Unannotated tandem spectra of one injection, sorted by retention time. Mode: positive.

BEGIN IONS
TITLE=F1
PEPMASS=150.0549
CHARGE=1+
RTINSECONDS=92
132.0441 100
150.0550 60
119.0852 20
91.0539 12
116.9659 6
139.9818 4
END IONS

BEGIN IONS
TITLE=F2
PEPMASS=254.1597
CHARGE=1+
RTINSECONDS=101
230.9947 100
249.0054 56
236.0921 15
236.0556 11
212.9850 10
236.1278 8
222.0749 8
187.0058 8
140.0708 7
195.1124 5
END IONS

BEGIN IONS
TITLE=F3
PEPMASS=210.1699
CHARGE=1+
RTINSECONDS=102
192.1016 100
128.0703 53
193.0494 46
192.1359 33
192.0664 29
178.0862 27
149.0233 24
150.0916 19
187.0053 18
131.9741 16
END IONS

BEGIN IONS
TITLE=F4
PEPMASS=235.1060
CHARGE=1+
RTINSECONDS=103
235.1063 100
151.0388 45
111.0534 15
217.0132 2
207.0311 2
217.0510 2
131.9740 1
107.0490 1
189.1269 1
136.0755 1
END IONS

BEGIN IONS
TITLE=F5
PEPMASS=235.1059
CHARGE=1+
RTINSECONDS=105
235.1064 100
151.0388 39
111.0534 15
217.0132 3
207.0300 2
131.9745 1
148.9896 1
189.0905 1
175.1481 1
191.0337 1
END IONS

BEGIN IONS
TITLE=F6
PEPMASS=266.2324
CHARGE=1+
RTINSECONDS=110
248.1263 100
242.9948 89
248.0921 53
261.0060 46
215.0010 35
102.1282 34
248.0546 29
148.0387 29
245.0340 28
259.9975 22
END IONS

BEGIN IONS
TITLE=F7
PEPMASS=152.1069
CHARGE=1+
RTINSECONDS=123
152.1067 100
124.0758 1
END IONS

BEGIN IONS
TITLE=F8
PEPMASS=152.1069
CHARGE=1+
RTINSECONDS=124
152.1066 100
124.0752 1
END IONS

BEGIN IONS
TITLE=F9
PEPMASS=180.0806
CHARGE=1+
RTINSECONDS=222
180.0804 100
162.1275 1
END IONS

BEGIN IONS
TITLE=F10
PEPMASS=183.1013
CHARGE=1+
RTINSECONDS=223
183.1035 100
141.0908 42
165.0908 33
137.0959 13
155.1065 12
123.0802 12
99.0437 6
95.0851 5
137.0595 3
119.0852 3
END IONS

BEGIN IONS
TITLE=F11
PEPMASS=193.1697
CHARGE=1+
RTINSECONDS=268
193.1696 100
175.1114 2
165.0907 2
133.1009 2
175.0751 2
147.1166 1
147.0802 1
151.1114 1
151.0752 1
135.0801 1
END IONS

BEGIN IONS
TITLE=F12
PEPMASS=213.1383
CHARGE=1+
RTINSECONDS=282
213.1384 100
153.0910 1
195.1023 1
185.0955 1
185.0593 1
139.0752 1
167.1068 1
END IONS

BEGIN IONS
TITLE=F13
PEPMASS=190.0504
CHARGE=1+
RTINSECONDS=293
190.0501 100
146.0598 2
END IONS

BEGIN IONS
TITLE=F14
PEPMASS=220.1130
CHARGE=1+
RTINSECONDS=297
220.1130 100
136.0866 2
202.1581 1
202.1208 1
174.0891 1
202.0886 1
192.1381 1
END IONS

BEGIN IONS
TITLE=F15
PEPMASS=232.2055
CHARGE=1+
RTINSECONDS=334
232.2054 100
220.0304 1
172.1202 1
212.0262 1
END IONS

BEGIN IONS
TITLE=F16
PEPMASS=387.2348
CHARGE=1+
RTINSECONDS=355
387.2350 100
END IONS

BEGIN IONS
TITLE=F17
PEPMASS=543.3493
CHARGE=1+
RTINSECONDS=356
511.3230 100
543.3491 74
479.2971 34
512.3259 31
480.2998 11
462.2705 6
499.3595 4
513.3285 4
337.1865 3
467.3332 2
END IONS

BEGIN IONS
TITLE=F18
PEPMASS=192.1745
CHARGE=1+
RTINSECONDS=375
192.1742 100
192.0808 15
192.1376 10
192.0683 4
192.0932 4
192.1116 2
192.0010 1
END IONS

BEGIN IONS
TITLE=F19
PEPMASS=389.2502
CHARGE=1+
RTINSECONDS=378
389.2501 100
371.1823 4
END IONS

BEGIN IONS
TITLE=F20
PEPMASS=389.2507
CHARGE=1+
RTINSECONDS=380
389.2504 100
371.1836 1
315.1199 1
END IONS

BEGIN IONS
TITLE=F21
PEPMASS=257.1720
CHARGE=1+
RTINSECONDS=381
257.1722 100
239.1054 1
229.1203 1
215.1064 1
229.0859 1
239.0701 1
211.1117 1
211.0749 1
239.1425 1
END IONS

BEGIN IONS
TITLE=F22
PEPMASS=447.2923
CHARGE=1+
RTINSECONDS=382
447.2977 100
401.2504 1
121.0640 1
END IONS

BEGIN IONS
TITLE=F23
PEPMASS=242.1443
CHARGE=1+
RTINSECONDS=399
242.1427 100
186.0804 79
72.0813 2
197.1532 2
END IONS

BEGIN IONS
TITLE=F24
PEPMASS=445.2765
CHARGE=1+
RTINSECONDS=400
445.2766 100
END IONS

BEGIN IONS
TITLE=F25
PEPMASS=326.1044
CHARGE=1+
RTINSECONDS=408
294.2172 100
114.0659 80
326.1010 67
303.0889 23
276.2069 9
213.1843 8
285.0776 6
181.1572 6
308.1288 5
321.1008 5
END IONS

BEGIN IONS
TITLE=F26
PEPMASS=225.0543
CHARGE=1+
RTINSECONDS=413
183.1853 100
219.0800 18
197.0960 12
205.0651 11
207.1378 7
197.0593 6
197.1317 6
181.1002 5
169.1004 5
183.1167 4
END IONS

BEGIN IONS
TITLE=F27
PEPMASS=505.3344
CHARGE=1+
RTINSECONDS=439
505.3343 100
504.3224 11
END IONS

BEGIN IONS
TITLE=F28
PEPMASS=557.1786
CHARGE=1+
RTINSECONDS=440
377.1211 100
351.1414 71
525.1818 16
360.7030 6
479.2687 6
63.0428 5
141.8258 5
334.0068 5
65.9615 5
117.0946 5
END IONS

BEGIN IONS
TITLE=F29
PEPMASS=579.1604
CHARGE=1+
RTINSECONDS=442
301.0746 100
187.0942 12
319.0854 12
499.2146 11
229.1409 9
519.2536 7
147.0544 5
354.1777 5
196.0055 5
564.5250 5
END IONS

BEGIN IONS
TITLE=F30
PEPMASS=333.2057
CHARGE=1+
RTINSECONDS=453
333.2028 100
173.1322 34
287.2001 32
241.1950 11
315.1938 10
189.1634 8
259.2051 8
269.1897 8
107.0851 7
199.1481 4
END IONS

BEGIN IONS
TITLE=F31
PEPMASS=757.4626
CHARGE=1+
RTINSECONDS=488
757.4688 100
697.4411 73
679.4236 23
739.4477 18
566.7596 8
368.9700 8
629.6618 7
92.8696 6
END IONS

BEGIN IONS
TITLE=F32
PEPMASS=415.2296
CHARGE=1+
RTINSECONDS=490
415.2270 100
415.2685 24
414.1880 1
END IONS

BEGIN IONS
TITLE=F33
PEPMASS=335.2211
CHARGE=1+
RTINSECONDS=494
335.2181 100
289.2157 23
179.1064 21
271.2053 19
317.2098 16
133.1009 10
227.0909 9
277.1431 7
153.0909 7
243.2106 7
END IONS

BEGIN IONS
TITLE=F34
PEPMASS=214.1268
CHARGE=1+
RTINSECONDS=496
214.1257 100
102.0004 81
71.0852 8
57.0696 3
END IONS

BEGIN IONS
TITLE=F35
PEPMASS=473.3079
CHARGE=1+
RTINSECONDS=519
473.3102 100
229.1419 1
437.2498 1
95.0852 1
261.1446 1
455.9964 1
151.0748 1
121.1007 1
159.1167 1
179.1059 1
END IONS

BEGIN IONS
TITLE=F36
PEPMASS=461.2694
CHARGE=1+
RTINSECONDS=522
377.1753 100
461.2687 69
378.1786 25
376.1677 17
104.1067 4
END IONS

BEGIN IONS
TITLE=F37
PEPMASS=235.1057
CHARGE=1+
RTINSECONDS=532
235.1059 100
151.0389 53
111.0534 21
152.0421 3
END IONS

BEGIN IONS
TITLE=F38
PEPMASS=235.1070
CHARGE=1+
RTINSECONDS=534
235.1059 100
151.0389 45
111.0534 17
END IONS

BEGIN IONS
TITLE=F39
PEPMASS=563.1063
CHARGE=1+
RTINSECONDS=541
563.1054 100
229.1408 10
479.2412 9
104.1062 5
352.2188 3
351.1762 3
199.8747 3
89.0646 3
545.2687 3
369.2273 3
END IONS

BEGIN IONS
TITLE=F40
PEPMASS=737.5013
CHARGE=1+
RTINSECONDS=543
737.5005 100
END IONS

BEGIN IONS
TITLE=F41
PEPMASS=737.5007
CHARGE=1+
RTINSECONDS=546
737.5004 100
736.4893 10
END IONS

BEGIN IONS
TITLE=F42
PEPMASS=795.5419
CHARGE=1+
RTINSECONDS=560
795.5413 100
795.7234 3
795.6687 3
END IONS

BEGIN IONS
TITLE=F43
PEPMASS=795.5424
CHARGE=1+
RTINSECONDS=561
795.5416 100
794.5311 3
END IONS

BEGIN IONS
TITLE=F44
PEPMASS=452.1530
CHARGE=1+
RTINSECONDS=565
447.1472 100
429.1365 86
424.1331 77
229.1419 69
452.1480 59
END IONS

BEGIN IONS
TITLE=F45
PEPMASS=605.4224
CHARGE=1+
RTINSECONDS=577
605.4224 100
END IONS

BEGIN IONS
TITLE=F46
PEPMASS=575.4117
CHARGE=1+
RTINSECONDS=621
575.4123 100
455.3330 1
END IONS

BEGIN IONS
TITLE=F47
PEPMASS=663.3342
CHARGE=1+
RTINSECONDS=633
663.3339 100
543.3854 4
544.3878 3
545.3886 1
END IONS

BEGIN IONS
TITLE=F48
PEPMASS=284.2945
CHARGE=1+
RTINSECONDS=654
284.2941 100
284.0535 12
284.2364 8
284.1436 5
284.2028 3
284.1090 3
283.0540 2
END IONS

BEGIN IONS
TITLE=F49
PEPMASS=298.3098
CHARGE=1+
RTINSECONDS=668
298.3103 100
298.3447 17
298.0782 12
298.2439 3
298.1592 2
END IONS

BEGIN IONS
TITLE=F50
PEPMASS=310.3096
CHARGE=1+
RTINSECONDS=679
310.3095 100
310.2575 14
310.0668 10
310.1606 5
309.0706 1
END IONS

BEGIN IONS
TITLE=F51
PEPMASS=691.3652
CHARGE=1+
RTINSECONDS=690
691.3630 100
571.4164 4
277.1414 1
229.1402 1
132.0985 1
313.2401 1
660.3390 1
493.9713 1
393.8132 1
235.0412 1
END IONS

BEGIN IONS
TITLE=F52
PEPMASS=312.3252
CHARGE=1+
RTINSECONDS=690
312.3258 100
88.0750 1
END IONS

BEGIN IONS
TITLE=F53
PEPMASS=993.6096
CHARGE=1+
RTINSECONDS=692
993.6075 100
481.2744 18
535.3223 17
681.3832 9
313.2363 8
735.4105 6
881.4741 4
682.3843 3
536.3246 3
201.1115 2
END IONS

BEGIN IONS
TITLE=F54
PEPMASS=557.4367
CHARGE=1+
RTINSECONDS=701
249.1817 100
333.2760 88
291.2289 74
133.0850 39
89.0594 39
207.1336 13
224.1871 13
521.3797 12
79.0027 12
513.1393 12
END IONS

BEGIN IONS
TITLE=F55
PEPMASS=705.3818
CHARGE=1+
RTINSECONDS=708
705.3740 100
517.3873 6
533.3789 5
421.2171 5
195.0985 3
585.4283 3
588.6173 2
495.8364 2
280.9142 2
365.2260 2
END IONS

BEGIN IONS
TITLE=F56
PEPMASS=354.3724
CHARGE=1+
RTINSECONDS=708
354.3719 100
284.2920 2
83.8876 1
295.8792 1
185.8988 1
229.0487 1
346.8037 1
277.2881 1
161.0382 1
341.8042 1
END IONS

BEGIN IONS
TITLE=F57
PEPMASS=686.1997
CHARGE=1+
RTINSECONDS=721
361.0254 100
359.0276 73
239.0943 45
360.0282 43
91.0570 43
167.0552 38
357.0675 25
355.0687 24
225.0422 23
299.0605 17
END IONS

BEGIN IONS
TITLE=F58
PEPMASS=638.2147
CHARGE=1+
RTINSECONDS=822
283.2623 100
311.2934 91
255.2310 21
309.2771 15
281.2458 12
385.8742 6
198.1197 5
108.1350 5
345.9192 5
608.6002 5
END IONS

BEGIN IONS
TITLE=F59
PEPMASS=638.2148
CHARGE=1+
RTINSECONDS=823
311.2929 100
283.2624 92
255.2331 15
309.2798 11
111.9473 6
552.6962 5
74.9342 5
400.9279 5
END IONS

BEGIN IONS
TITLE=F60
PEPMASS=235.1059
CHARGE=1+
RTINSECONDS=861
235.1061 100
151.0387 49
111.0533 17
131.9742 4
113.9633 2
211.9271 2
217.1583 1
217.1209 1
224.9261 1
154.9887 1
END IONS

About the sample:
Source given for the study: environmental samples
Acquired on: LTQ Orbitrap Elite
Material: aerosol
Method: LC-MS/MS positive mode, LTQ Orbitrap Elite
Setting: coastal air
Latitude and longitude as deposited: 32.63 N, 117.14 W
Title: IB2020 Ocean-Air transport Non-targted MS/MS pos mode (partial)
